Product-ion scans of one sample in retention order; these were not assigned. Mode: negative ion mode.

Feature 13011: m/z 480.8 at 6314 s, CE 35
188.9 [3]
190.9 [5]
290.8 [3]
334.8 [100]
336.8 [52]
374.8 [12]
392.8 [4]
406.7 [4]
434.6 [3]
436.7 [86]

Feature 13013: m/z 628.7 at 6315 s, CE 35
336.8 [26]
337.8 [5]
482.7 [100]
483.7 [23]
539.8 [3]

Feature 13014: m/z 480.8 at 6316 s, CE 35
191.0 [8]
290.8 [4]
293.0 [3]
334.8 [100]
336.8 [53]
374.9 [8]
392.8 [6]
434.7 [2]
436.1 [10]
436.8 [73]

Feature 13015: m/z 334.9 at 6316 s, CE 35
144.9 [5]
146.9 [5]
188.9 [39]
190.9 [45]
261.0 [7]
289.8 [2]
290.8 [100]
308.8 [9]

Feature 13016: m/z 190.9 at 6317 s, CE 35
146.8 [100]

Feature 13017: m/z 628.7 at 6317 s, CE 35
336.9 [10]
337.8 [8]
338.8 [14]
482.6 [27]
483.7 [47]
484.7 [100]
539.8 [3]
586.5 [3]
587.8 [3]
612.8 [6]

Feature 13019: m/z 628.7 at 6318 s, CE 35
336.8 [19]
337.9 [3]
482.6 [100]
483.6 [25]
539.8 [4]

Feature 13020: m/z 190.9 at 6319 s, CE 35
146.8 [100]

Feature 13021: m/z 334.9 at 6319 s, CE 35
144.9 [5]
146.9 [4]
187.9 [2]
188.9 [42]
190.9 [47]
260.9 [7]
288.8 [3]
290.8 [100]
308.8 [6]

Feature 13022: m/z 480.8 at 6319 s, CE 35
188.9 [2]
191.0 [6]
291.0 [5]
292.8 [3]
334.8 [100]
336.9 [44]
374.8 [7]
390.8 [2]
392.9 [8]
406.8 [6]
433.7 [2]
434.8 [9]
436.2 [15]
436.8 [87]
450.6 [3]
452.7 [3]
454.0 [4]
454.9 [2]

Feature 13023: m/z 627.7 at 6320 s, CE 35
190.9 [2]
334.9 [7]
335.9 [24]
336.9 [12]
337.9 [2]
385.7 [2]
480.6 [71]
481.7 [100]
482.7 [25]
483.8 [5]
536.7 [13]
537.8 [21]
539.7 [3]
552.6 [13]
553.7 [12]
570.9 [2]
574.4 [3]
580.8 [2]
581.7 [6]
582.7 [7]
583.7 [10]
584.5 [2]
599.8 [4]
609.7 [8]

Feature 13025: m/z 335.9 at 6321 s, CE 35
145.0 [3]
145.9 [6]
146.8 [6]
189.1 [15]
190.0 [43]
191.0 [22]
191.9 [5]
261.1 [2]
261.9 [13]
280.0 [2]
290.1 [4]
291.1 [20]
291.8 [100]
303.9 [3]
317.8 [6]

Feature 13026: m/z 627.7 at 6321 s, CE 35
291.8 [2]
335.0 [10]
335.9 [26]
336.9 [11]
480.7 [96]
481.7 [100]
482.7 [21]
483.8 [8]
521.8 [2]
536.7 [9]
537.8 [16]
552.6 [13]
553.7 [10]
565.7 [4]
570.6 [4]
575.3 [3]
581.9 [4]
582.6 [7]
583.7 [12]
584.9 [2]
596.6 [2]
597.7 [5]
604.1 [3]
605.3 [4]
609.5 [6]
627.6 [2]

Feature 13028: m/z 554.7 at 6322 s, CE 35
364.8 [2]
407.8 [3]
408.8 [24]
463.8 [3]
464.8 [3]
480.0 [17]
480.8 [100]
497.8 [4]
498.6 [14]
508.8 [2]
509.8 [5]
510.7 [7]
511.7 [3]
524.9 [3]
532.2 [2]
536.6 [2]

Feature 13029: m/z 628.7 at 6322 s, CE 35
336.8 [10]
338.1 [12]
339.0 [13]
482.7 [17]
483.7 [42]
484.7 [100]
486.7 [3]
538.9 [2]
540.7 [5]
547.5 [3]
556.9 [3]
566.8 [6]
578.4 [4]
583.7 [2]
584.9 [7]
585.7 [3]
586.7 [9]
587.7 [3]
599.0 [4]
600.4 [5]
606.4 [2]
607.6 [4]
608.3 [4]
612.7 [10]
616.7 [6]

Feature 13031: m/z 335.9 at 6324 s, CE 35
146.0 [6]
146.8 [3]
188.9 [6]
189.9 [34]
190.9 [19]
192.0 [3]
261.3 [2]
261.9 [9]
290.2 [4]
291.0 [11]
291.9 [100]
307.6 [3]
317.9 [5]

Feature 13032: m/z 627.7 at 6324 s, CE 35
190.7 [3]
291.9 [3]
335.0 [9]
335.9 [21]
336.9 [16]
337.9 [4]
480.7 [58]
481.6 [100]
482.6 [16]
483.8 [6]
493.7 [3]
536.1 [2]
536.7 [4]
537.8 [29]
552.7 [7]
553.9 [10]
568.8 [5]
582.0 [2]
582.8 [6]
583.7 [14]
584.9 [6]
599.2 [3]
600.7 [4]
605.4 [3]
607.8 [4]
609.8 [6]
619.0 [4]
627.5 [4]

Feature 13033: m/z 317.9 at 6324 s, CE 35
128.0 [9]
171.9 [100]
271.8 [5]
273.9 [49]
287.9 [5]
291.0 [3]
299.9 [4]

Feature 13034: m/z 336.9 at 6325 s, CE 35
146.8 [15]
147.9 [11]
190.9 [97]
191.9 [90]
262.9 [5]
264.0 [10]
292.1 [5]
293.0 [33]
293.9 [100]
308.0 [2]
319.8 [19]

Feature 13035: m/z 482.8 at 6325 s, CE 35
190.9 [6]
191.9 [3]
335.6 [4]
336.9 [42]
337.8 [100]
340.1 [3]
361.8 [3]
409.8 [5]
437.8 [5]
438.8 [3]
439.8 [11]
440.6 [3]
450.3 [2]
453.8 [2]
455.6 [3]
457.0 [3]
465.7 [17]

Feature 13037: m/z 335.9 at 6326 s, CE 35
145.9 [3]
188.9 [5]
189.9 [34]
190.9 [18]
191.9 [2]
261.8 [9]
289.9 [3]
290.9 [8]
291.9 [100]
303.8 [3]
306.1 [3]
313.8 [2]
317.7 [5]

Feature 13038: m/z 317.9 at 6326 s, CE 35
127.9 [10]
171.9 [100]
243.9 [3]
272.0 [3]
273.8 [38]
299.7 [4]

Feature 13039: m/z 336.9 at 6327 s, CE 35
146.8 [20]
147.9 [11]
190.9 [100]
191.9 [68]
263.8 [7]
292.2 [12]
292.9 [27]
293.9 [81]
307.8 [3]
319.8 [24]

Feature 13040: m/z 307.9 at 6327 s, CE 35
263.8 [100]
289.9 [10]

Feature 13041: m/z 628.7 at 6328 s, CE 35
337.0 [12]
338.8 [13]
482.8 [19]
483.9 [22]
484.7 [100]
540.7 [18]
541.9 [4]
549.0 [4]
555.9 [4]
556.7 [7]
559.8 [7]
569.7 [4]
573.6 [5]
577.3 [5]
584.5 [9]
585.6 [15]
586.7 [23]
587.6 [12]
594.1 [4]
595.8 [5]
599.3 [6]
600.4 [12]
601.5 [5]
602.6 [11]
603.6 [7]
608.3 [4]
609.8 [7]
612.7 [14]

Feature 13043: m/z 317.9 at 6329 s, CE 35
127.9 [19]
172.0 [100]
243.9 [4]
271.7 [3]
273.1 [8]
273.9 [39]
287.8 [5]
289.7 [2]
299.8 [6]

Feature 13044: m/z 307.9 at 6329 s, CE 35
217.8 [4]
263.9 [100]
289.9 [10]

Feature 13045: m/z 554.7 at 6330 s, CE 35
364.9 [3]
408.8 [25]
464.0 [7]
464.8 [4]
466.8 [3]
470.0 [2]
471.7 [4]
479.7 [9]
480.7 [100]
483.8 [4]
492.7 [4]
497.8 [2]
498.7 [13]
508.2 [2]
508.8 [8]
509.6 [5]
510.6 [13]
518.7 [3]
523.9 [5]
528.8 [3]
532.7 [4]
536.0 [3]
536.7 [4]
545.3 [2]

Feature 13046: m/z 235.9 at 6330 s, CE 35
145.9 [100]
191.7 [10]

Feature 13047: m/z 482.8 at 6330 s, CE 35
191.0 [4]
293.0 [2]
293.9 [6]
336.2 [7]
336.8 [55]
337.8 [100]
338.8 [2]
410.1 [4]
419.9 [2]
421.8 [3]
427.0 [3]
431.0 [3]
438.0 [6]
438.9 [8]
439.8 [14]
440.6 [9]
441.9 [4]
443.2 [5]
448.1 [5]
452.9 [2]
454.9 [4]
456.0 [3]
457.0 [10]
461.1 [6]
462.1 [2]
465.8 [11]
471.0 [2]

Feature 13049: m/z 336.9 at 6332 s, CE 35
146.9 [13]
190.9 [100]
262.9 [7]
290.9 [2]
292.9 [61]

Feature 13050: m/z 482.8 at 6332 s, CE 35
190.9 [6]
292.9 [3]
336.9 [100]
408.8 [3]
438.8 [3]
473.7 [3]

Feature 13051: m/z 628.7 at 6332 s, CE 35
262.9 [2]
336.8 [22]
481.9 [13]
482.7 [100]
536.9 [2]
538.7 [3]
554.8 [2]
570.8 [3]
582.8 [4]
583.6 [3]
584.8 [5]
585.7 [4]
591.7 [3]
598.4 [2]
610.8 [3]
614.9 [2]
615.8 [2]
619.2 [3]

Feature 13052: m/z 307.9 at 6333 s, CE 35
217.9 [2]
234.0 [3]
235.7 [4]
263.7 [100]
289.8 [14]

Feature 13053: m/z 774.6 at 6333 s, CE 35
262.9 [3]
301.2 [3]
336.8 [5]
482.6 [48]
628.5 [100]
640.5 [7]
656.7 [6]
668.5 [4]
684.7 [15]
686.7 [4]
688.7 [3]
700.6 [11]
706.9 [5]
712.7 [3]
716.5 [3]
720.6 [3]
728.9 [13]
729.6 [7]
730.6 [13]
731.7 [5]
738.3 [7]
744.7 [6]
747.8 [4]
752.1 [4]
753.4 [4]
755.6 [3]
756.4 [3]
774.5 [3]

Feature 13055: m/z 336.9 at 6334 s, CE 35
146.9 [12]
190.9 [100]
262.8 [7]
291.9 [3]
292.9 [58]

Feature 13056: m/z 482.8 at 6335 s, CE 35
191.0 [4]
292.9 [3]
336.8 [100]
438.9 [3]
464.2 [2]

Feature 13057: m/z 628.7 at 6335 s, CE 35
336.7 [29]
482.0 [26]
482.8 [100]
536.7 [2]
554.8 [5]
557.8 [2]
567.1 [4]
582.0 [2]
582.7 [3]
583.7 [3]
584.7 [7]
585.7 [3]
591.6 [3]
601.9 [3]
605.9 [6]
607.0 [4]
610.7 [3]
628.7 [2]

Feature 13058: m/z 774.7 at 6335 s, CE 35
241.8 [8]
336.6 [14]
482.1 [12]
482.8 [24]
618.5 [9]
627.9 [20]
628.6 [100]
629.9 [7]
683.6 [8]
684.7 [39]
700.7 [13]
703.4 [13]
706.6 [19]
712.6 [9]
720.6 [7]
727.7 [8]
728.6 [29]
730.1 [15]
730.7 [21]
737.0 [7]
740.4 [7]
747.6 [22]
751.6 [11]
752.4 [8]
753.8 [7]
756.4 [14]
765.7 [15]
774.4 [12]

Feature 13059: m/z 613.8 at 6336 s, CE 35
467.7 [18]
470.9 [5]
495.9 [10]
507.7 [25]
508.9 [5]
522.9 [7]
523.7 [51]
525.0 [5]
525.8 [6]
539.8 [9]
542.8 [8]
544.0 [9]
551.7 [9]
552.5 [7]
567.7 [21]
569.6 [100]
570.7 [19]
573.7 [12]
576.0 [7]
583.6 [17]
587.8 [5]
590.3 [10]
591.2 [6]
591.9 [7]
595.2 [12]
596.0 [8]
600.1 [18]
613.6 [8]

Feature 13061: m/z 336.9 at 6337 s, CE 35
146.8 [9]
190.9 [100]
262.6 [6]
290.9 [5]
292.3 [7]
292.9 [67]
305.9 [8]
314.4 [2]
319.1 [6]
319.9 [27]
324.9 [4]

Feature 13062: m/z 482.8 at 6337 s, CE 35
190.9 [7]
408.8 [40]
411.4 [6]
417.9 [6]
420.9 [47]
421.6 [5]
427.1 [15]
430.4 [4]
431.8 [15]
437.3 [38]
438.8 [51]
439.9 [25]
441.0 [33]
441.7 [22]
446.8 [7]
447.7 [10]
455.9 [28]
460.2 [53]
461.4 [100]
464.2 [8]
465.7 [42]
468.1 [31]
473.3 [39]
474.3 [26]

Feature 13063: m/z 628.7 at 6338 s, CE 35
294.2 [11]
538.5 [14]
554.8 [34]
566.8 [38]
567.8 [17]
582.7 [18]
584.5 [22]
585.5 [24]
586.6 [12]
587.8 [15]
597.8 [13]
600.4 [13]
602.6 [17]
604.4 [10]
605.7 [6]
606.4 [16]
607.7 [100]
610.5 [7]
611.7 [25]
628.9 [24]

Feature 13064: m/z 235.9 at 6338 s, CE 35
89.8 [5]
102.1 [2]
117.9 [17]
145.9 [100]
191.0 [12]
191.8 [25]
207.9 [5]

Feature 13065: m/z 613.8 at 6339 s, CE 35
537.5 [51]
541.9 [32]
571.5 [41]
595.7 [63]
613.5 [100]

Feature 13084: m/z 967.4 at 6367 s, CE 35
469.6 [100]

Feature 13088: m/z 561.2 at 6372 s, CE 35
399.0 [100]

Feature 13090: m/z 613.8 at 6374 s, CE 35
531.2 [100]

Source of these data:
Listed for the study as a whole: food metagenome, blank sample
Acquired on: LTQ-FT (Thermo Fisher Scientific)
This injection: organism: food metagenome; food: Lactic acid bacteria beverages
Data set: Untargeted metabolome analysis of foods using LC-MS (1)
